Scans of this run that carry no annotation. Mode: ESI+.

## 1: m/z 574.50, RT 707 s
289.212   43; 369.187   44; 551.221   99; 552.219   86; 555.255   58; 555.435   52; 556.276   45; 557.270   60; 559.381   50; 559.477   54; 561.255   100; 561.339   46; 561.388   56; 565.291   50; 569.241   44; 569.318   54; 571.209   82; 571.284   61

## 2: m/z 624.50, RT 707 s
221.086   16; 281.052   14; 355.068   50; 356.073   15; 605.323   18; 606.348   20; 607.276   15; 607.343   13; 609.318   12; 610.180   100; 611.182   48; 612.179   32; 613.166   16; 613.328   15; 615.290   19; 615.437   15; 617.463   19; 619.279   13

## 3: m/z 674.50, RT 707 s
341.008   53; 429.087   100; 461.156   58; 464.283   59; 629.224   64; 647.240   72; 651.283   62; 652.283   58; 655.367   62; 657.238   60; 658.231   51; 661.226   49; 665.243   51; 667.972   59; 668.167   91; 668.359   89; 671.284   50; 672.367   84

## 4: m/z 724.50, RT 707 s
187.107   25; 311.018   26; 515.102   55; 517.120   22; 701.379   23; 702.381   20; 705.271   18; 709.342   20; 711.367   31; 714.422   18; 715.613   23; 719.398   26; 720.063   21; 720.172   37; 720.291   20; 720.396   37; 721.211   100; 722.206   39

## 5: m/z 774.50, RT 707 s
750.963   23; 751.416   41; 751.854   28; 752.348   25; 752.443   24; 754.349   28; 755.393   100; 755.756   23; 755.975   31; 756.391   38; 757.382   53; 758.225   41; 759.230   31; 759.354   28; 760.235   53; 767.209   21; 768.442   27; 769.334   24

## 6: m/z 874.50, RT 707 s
204.088   23; 274.092   100; 292.106   46; 846.041   21; 851.085   23; 851.500   39; 852.356   20; 854.461   37; 855.211   23; 855.462   25; 857.469   21; 860.219   25; 861.354   22; 862.425   30; 864.425   21; 866.528   55; 867.522   23; 870.497   23

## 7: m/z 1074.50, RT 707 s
204.089   29; 274.095   100; 292.106   49; 1052.178   25; 1052.293   19; 1052.401   16; 1052.629   16; 1056.519   15; 1057.087   13; 1058.048   13; 1058.534   16; 1064.613   14; 1071.154   13; 1071.753   12; 1072.423   14; 1072.591   17; 1072.747   19; 1072.919   38

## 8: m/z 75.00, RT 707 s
53.003   15; 53.037   7; 55.055   5; 56.046   7; 57.069   4; 58.063   12; 59.048   100; 60.051   10; 60.081   8; 61.030   4; 69.044   16; 72.043   4; 73.064   7

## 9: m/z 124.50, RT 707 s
58.064   61; 59.048   59; 65.038   26; 67.053   23; 69.070   16; 72.080   21; 73.065   18; 77.038   18; 79.054   15; 80.047   11; 91.052   12; 107.070   13; 108.081   18; 115.054   17; 118.085   100; 119.087   14; 121.028   16; 122.096   23

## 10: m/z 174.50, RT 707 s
73.064   21; 96.948   23; 114.959   61; 115.053   19; 128.064   24; 135.044   35; 141.091   17; 142.990   100; 149.024   34; 155.068   17; 156.078   17; 157.099   16; 158.094   21; 159.082   16; 162.111   22; 163.035   25; 170.094   28; 171.022   23

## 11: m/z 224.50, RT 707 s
93.070   21; 107.084   15; 129.067   13; 141.002   13; 145.102   16; 149.023   61; 158.031   18; 159.066   33; 165.057   13; 173.093   22; 177.050   17; 203.060   19; 205.159   100; 206.165   13; 217.106   29; 219.175   27; 220.183   29; 221.184   16

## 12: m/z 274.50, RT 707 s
121.028   5; 149.023   100; 150.026   14; 205.086   6

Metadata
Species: Homo sapiens
Mass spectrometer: TripleTOF 5600+
Study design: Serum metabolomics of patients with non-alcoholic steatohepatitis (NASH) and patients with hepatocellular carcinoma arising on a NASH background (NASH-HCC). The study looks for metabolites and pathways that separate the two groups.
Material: serum
Method: SWATH positive mode
Clinical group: NASH with hepatocellular carcinoma
Title: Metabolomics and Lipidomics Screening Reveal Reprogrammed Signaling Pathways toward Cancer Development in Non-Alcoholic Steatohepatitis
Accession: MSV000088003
